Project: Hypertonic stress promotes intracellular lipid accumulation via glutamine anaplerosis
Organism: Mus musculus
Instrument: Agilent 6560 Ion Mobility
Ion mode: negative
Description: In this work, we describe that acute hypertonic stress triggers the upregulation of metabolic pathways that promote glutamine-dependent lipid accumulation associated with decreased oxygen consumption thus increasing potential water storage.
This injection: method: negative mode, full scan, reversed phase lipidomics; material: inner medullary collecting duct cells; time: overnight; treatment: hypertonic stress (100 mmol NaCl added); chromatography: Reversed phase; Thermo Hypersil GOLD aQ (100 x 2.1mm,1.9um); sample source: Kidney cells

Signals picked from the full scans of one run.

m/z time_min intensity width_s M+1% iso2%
431.2275 8.80 8.4e3 20 - -
395.2430 8.80 8.4e3 5 - -
853.0511 8.80 7.9e3 22 - -
797.0479 8.80 7.8e3 43 - -
947.0583 8.80 7.7e3 322 - -
355.2847 8.81 1.0e4 36 - -
719.0399 8.81 9.6e3 322 - -
459.2266 8.81 8.8e3 17 - -
139.0064 8.81 8.4e3 11 - -
995.0619 8.81 8.4e3 136 - -
871.0519 8.81 8.2e3 195 - -
315.1442 8.81 8.0e3 15 - -
347.0106 8.81 7.8e3 7 - -
165.0187 8.83 1.5e4 9 - -
173.0452 8.83 1.1e4 14 - -
627.0300 8.83 1.1e4 145 - -
815.0476 8.83 9.2e3 325 - -
425.0172 8.83 8.7e3 7 - -
541.0252 8.85 9.9e3 224 - -
751.0422 8.85 9.6e3 234 - -
761.0425 8.85 8.9e3 201 - -
127.0398 8.85 7.7e3 37 - -
254.9964 8.86 9.1e3 14 - -
325.0048 8.86 8.9e3 7 - -
879.0534 8.86 7.7e3 122 - -
591.0322 8.88 1.0e4 10 - -
347.0069 8.88 9.3e3 7 - -
818.5535 8.88 9.0e3 26 - -
272.9968 8.88 8.7e3 11 - -
242.9910 8.90 9.7e3 8 - -
327.0068 8.90 8.2e3 9 - -
834.5490 8.91 1.3e4 32 57 -
409.0107 8.91 9.9e3 76 - -
292.9994 8.91 9.1e3 38 - -
499.0188 8.93 1.2e4 322 - -
403.0116 8.93 9.5e3 241 - -
242.9873 8.96 9.7e3 6 - -
222.9989 8.96 8.7e3 99 - -
295.0048 8.96 8.3e3 21 - -
209.0032 8.99 1.1e4 332 - -
